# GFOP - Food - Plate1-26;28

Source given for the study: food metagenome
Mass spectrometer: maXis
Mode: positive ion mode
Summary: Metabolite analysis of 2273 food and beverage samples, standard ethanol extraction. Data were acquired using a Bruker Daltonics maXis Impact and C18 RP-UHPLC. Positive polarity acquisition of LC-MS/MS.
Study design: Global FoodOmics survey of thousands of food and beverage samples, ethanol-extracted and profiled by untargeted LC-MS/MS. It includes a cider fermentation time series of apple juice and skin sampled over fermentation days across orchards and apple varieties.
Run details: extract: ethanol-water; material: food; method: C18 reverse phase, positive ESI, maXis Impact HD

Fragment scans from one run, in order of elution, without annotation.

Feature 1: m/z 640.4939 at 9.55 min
| Mass | I(rel) [%] |
| :--- | :--- |
| 304.2642 | 1 |
| 313.2831 | 1 |
| 319.2254 | 11 |
| 320.2293 | 3 |
| 344.2573 | 13 |
| 345.2575 | 3 |
| 640.4923 | 100 |

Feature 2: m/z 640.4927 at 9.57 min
| Mass | I(rel) [%] |
| :--- | :--- |
| 279.2357 | 2 |
| 319.2258 | 9 |
| 320.2282 | 2 |
| 321.2367 | 2 |
| 335.2142 | 3 |
| 344.2564 | 11 |
| 345.2558 | 3 |
| 467.3683 | 2 |
| 640.4929 | 100 |

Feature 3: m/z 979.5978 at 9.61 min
| Mass | I(rel) [%] |
| :--- | :--- |
| 282.2805 | 9 |
| 283.2846 | 2 |
| 306.2801 | 27 |
| 307.2846 | 5 |
| 575.5056 | 15 |
| 576.5068 | 6 |
| 599.5070 | 4 |
| 600.5092 | 2 |
| 699.3618 | 3 |
| 979.5994 | 100 |

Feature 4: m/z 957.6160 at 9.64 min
| Mass | I(rel) [%] |
| :--- | :--- |
| 149.1321 | 6 |
| 243.2112 | 24 |
| 244.2153 | 6 |
| 261.2215 | 100 |
| 262.2260 | 23 |
| 335.2584 | 24 |
| 353.2694 | 69 |
| 354.2726 | 16 |
| 615.5029 | 12 |
| 681.3486 | 8 |

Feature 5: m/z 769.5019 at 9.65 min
| Mass | I(rel) [%] |
| :--- | :--- |
| 184.0736 | 100 |
| 261.2217 | 6 |
| 317.2480 | 6 |
| 335.2596 | 43 |
| 336.2622 | 10 |
| 337.2745 | 62 |
| 338.2775 | 17 |
| 597.4885 | 13 |
| 756.5546 | 18 |
| 769.5004 | 8 |

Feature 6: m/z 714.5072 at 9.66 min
| Mass | I(rel) [%] |
| :--- | :--- |
| 282.2798 | 100 |
| 283.2824 | 20 |
| 284.2874 | 3 |
| 304.2646 | 84 |
| 305.2682 | 16 |
| 306.2760 | 4 |
| 313.2758 | 36 |
| 314.2780 | 8 |
| 335.2589 | 5 |
| 575.5048 | 7 |

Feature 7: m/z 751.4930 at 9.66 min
| Mass | I(rel) [%] |
| :--- | :--- |
| 184.0730 | 10 |
| 306.2797 | 31 |
| 320.2598 | 100 |
| 321.2626 | 12 |
| 335.2588 | 54 |
| 337.2731 | 61 |
| 338.2793 | 16 |
| 433.2337 | 11 |
| 455.2213 | 15 |
| 733.4826 | 12 |

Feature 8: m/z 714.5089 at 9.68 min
| Mass | I(rel) [%] |
| :--- | :--- |
| 282.2802 | 89 |
| 283.2836 | 17 |
| 304.2646 | 100 |
| 305.2666 | 22 |
| 306.2693 | 2 |
| 313.2747 | 44 |
| 314.2791 | 10 |
| 335.2581 | 5 |
| 575.5027 | 2 |
| 711.4301 | 4 |

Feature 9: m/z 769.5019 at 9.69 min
| Mass | I(rel) [%] |
| :--- | :--- |
| 184.0736 | 100 |
| 335.2589 | 22 |
| 336.2615 | 5 |
| 337.2740 | 29 |
| 338.2787 | 7 |
| 597.4898 | 6 |
| 598.4898 | 3 |
| 733.4754 | 3 |
| 756.5554 | 17 |
| 769.5010 | 3 |

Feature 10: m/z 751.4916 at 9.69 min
| Mass | I(rel) [%] |
| :--- | :--- |
| 306.2784 | 19 |
| 320.2593 | 100 |
| 321.2626 | 16 |
| 335.2603 | 44 |
| 337.2747 | 71 |
| 338.2787 | 16 |
| 424.2225 | 14 |
| 433.2351 | 15 |
| 455.2232 | 17 |
| 733.4828 | 13 |

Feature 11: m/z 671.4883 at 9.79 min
| Mass | I(rel) [%] |
| :--- | :--- |
| 261.2204 | 2 |
| 319.2253 | 4 |
| 320.2274 | 1 |
| 375.2515 | 4 |
| 391.2500 | 1 |
| 575.5081 | 2 |
| 646.4255 | 1 |
| 669.4317 | 9 |
| 669.9311 | 7 |
| 671.4877 | 100 |

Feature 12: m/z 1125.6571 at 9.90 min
| Mass | I(rel) [%] |
| :--- | :--- |
| 163.0592 | 1 |
| 261.2213 | 1 |
| 337.2724 | 3 |
| 338.2779 | 2 |
| 440.1771 | 1 |
| 600.5131 | 1 |
| 617.5078 | 1 |
| 618.5179 | 1 |
| 845.4086 | 3 |
| 1125.6564 | 100 |
